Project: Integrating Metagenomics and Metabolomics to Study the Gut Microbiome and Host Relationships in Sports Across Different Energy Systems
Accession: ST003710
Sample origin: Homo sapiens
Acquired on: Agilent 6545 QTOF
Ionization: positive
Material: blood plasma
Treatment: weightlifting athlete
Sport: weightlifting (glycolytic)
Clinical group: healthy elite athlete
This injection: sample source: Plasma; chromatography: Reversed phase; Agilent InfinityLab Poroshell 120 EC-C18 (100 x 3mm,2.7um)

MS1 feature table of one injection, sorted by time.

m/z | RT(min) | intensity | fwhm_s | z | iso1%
191.143 | 12.64 | 5.0e3 | 7 | - | -
836.616 | 12.64 | 4.8e3 | 6 | 1 | 60
746.603 | 12.64 | 4.8e3 | 6 | 1 | 50
496.375 | 12.64 | 4.6e3 | 7 | 1 | 36
291.068 | 12.64 | 4.1e3 | 4 | - | -
689.560 | 12.64 | 4.0e3 | 4 | 1 | 44
731.607 | 12.64 | 4.0e3 | 6 | - | -
701.560 | 12.64 | 3.4e3 | 4 | - | -
687.544 | 12.64 | 3.3e3 | 5 | 1 | 35
520.341 | 12.64 | 3.1e3 | 6 | - | -
719.570 | 12.64 | 2.9e3 | 5 | 1 | 51
790.574 | 12.64 | 2.9e3 | 6 | 1 | 56
730.539 | 12.64 | 2.8e3 | 5 | 1 | 53
773.618 | 12.64 | 2.7e3 | 4 | - | -
838.631 | 12.64 | 2.5e3 | 7 | - | -
385.307 | 12.64 | 2.3e3 | 4 | - | -
799.670 | 12.64 | 2.3e3 | 6 | - | -
820.587 | 12.64 | 2.0e3 | 7 | - | -
715.575 | 12.64 | 1.9e3 | 4 | - | -
678.507 | 12.64 | 1.6e3 | 16 | - | -
822.632 | 12.64 | 1.5e3 | 6 | - | -
717.590 | 12.64 | 1.5e3 | 6 | - | -
820.619 | 12.64 | 1.5e3 | 7 | - | -
755.541 | 12.64 | 1.4e3 | 31 | - | -
781.620 | 12.64 | 1.2e3 | 7 | - | -
506.362 | 12.66 | 7.0e3 | 5 | - | -
788.666 | 12.66 | 2.8e3 | 7 | - | -
818.604 | 12.66 | 2.2e3 | 7 | 1 | 56
747.576 | 12.66 | 1.5e3 | 5 | - | -
96.938 | 12.66 | 1.4e3 | 22 | - | -
395.278 | 12.67 | 3.8e3 | 4 | - | -
355.285 | 12.67 | 3.7e3 | 4 | - | -
209.154 | 12.67 | 1.9e3 | 9 | - | -
372.348 | 12.67 | 1.6e3 | 6 | - | -
657.479 | 12.67 | 1.4e3 | 5 | - | -
540.426 | 12.69 | 2.6e3 | 4 | - | -
301.216 | 12.69 | 2.5e3 | 5 | - | -
479.335 | 12.69 | 1.6e3 | 32 | - | -
546.375 | 12.71 | 1.5e3 | 16 | - | -
112.100 | 12.72 | 1.3e3 | 23 | - | -
865.495 | 12.72 | 1.2e3 | 7 | - | -
536.372 | 12.74 | 7.6e3 | 9 | - | -
569.428 | 12.74 | 2.3e3 | 6 | - | -
515.848 | 12.74 | 1.4e3 | 7 | 2 | 68
279.094 | 12.74 | 1.3e3 | 34 | - | -
524.368 | 12.76 | 6.8e3 | 6 | 2 | 32
525.400 | 12.76 | 3.0e3 | 5 | - | -
141.114 | 12.76 | 1.3e3 | 57 | - | -
502.349 | 12.77 | 3.3e3 | 11 | 2 | 96
493.834 | 12.77 | 2.4e3 | 9 | - | -
385.294 | 12.79 | 5.2e3 | 6 | 1 | 22
465.250 | 12.79 | 4.9e3 | 6 | - | -
481.374 | 12.79 | 4.8e3 | 5 | - | -
487.232 | 12.79 | 4.3e3 | 7 | - | -
503.206 | 12.79 | 3.9e3 | 6 | - | -
380.338 | 12.79 | 2.5e3 | 7 | - | -
452.316 | 12.79 | 2.2e3 | 4 | - | -
942.636 | 12.79 | 1.6e3 | 10 | - | -
460.296 | 12.79 | 1.3e3 | 8 | - | -
480.336 | 12.81 | 6.0e3 | 6 | 2 | 46
363.312 | 12.81 | 5.5e3 | 7 | 1 | 24
161.096 | 12.81 | 3.9e3 | 8 | - | -
537.376 | 12.81 | 3.2e3 | 8 | - | -
471.823 | 12.81 | 3.1e3 | 6 | 2 | 59
135.080 | 12.81 | 1.6e3 | 6 | - | -
114.091 | 12.81 | 1.4e3 | 10 | - | -
132.102 | 12.81 | 1.3e3 | 25 | - | -
437.348 | 12.82 | 5.4e3 | 6 | 1 | 32
311.295 | 12.82 | 4.0e3 | 6 | - | -
305.270 | 12.82 | 4.0e3 | 5 | - | -
449.809 | 12.82 | 3.4e3 | 7 | 2 | 52
458.323 | 12.82 | 3.2e3 | 6 | 2 | 75
355.285 | 12.82 | 2.4e3 | 5 | - | -
415.304 | 12.82 | 1.7e3 | 6 | - | -
239.150 | 12.82 | 1.7e3 | 8 | - | -
283.176 | 12.82 | 1.4e3 | 13 | - | -
410.348 | 12.84 | 8.9e3 | 6 | 1 | 26
898.611 | 12.84 | 5.3e3 | 7 | 1 | 36
496.376 | 12.84 | 4.4e3 | 7 | - | -
395.277 | 12.84 | 3.8e3 | 5 | - | -
195.123 | 12.84 | 2.4e3 | 10 | - | -
366.322 | 12.84 | 1.5e3 | 5 | - | -
772.469 | 12.86 | 1.9e3 | 7 | - | -
227.202 | 12.86 | 1.5e3 | 25 | - | -
406.331 | 12.86 | 1.5e3 | 29 | - | -
151.097 | 12.86 | 1.5e3 | 16 | - | -
585.375 | 12.86 | 1.3e3 | 43 | - | -
228.233 | 12.87 | 1.9e3 | 12 | - | -
427.388 | 12.87 | 1.9e3 | 5 | - | -
494.361 | 12.89 | 4.9e3 | 6 | 1 | 36
551.395 | 12.89 | 1.6e3 | 11 | - | -
96.938 | 12.89 | 1.5e3 | 14 | - | -
573.409 | 12.91 | 1.7e3 | 9 | - | -
427.796 | 12.91 | 1.6e3 | 6 | - | -
125.000 | 12.92 | 8.5e3 | 5 | - | -
104.107 | 12.92 | 6.7e3 | 5 | - | -
98.984 | 12.92 | 6.6e3 | 8 | - | -
487.281 | 12.92 | 3.3e3 | 4 | - | -
566.340 | 12.92 | 2.5e3 | 5 | - | -
869.371 | 12.92 | 2.2e3 | 4 | - | -
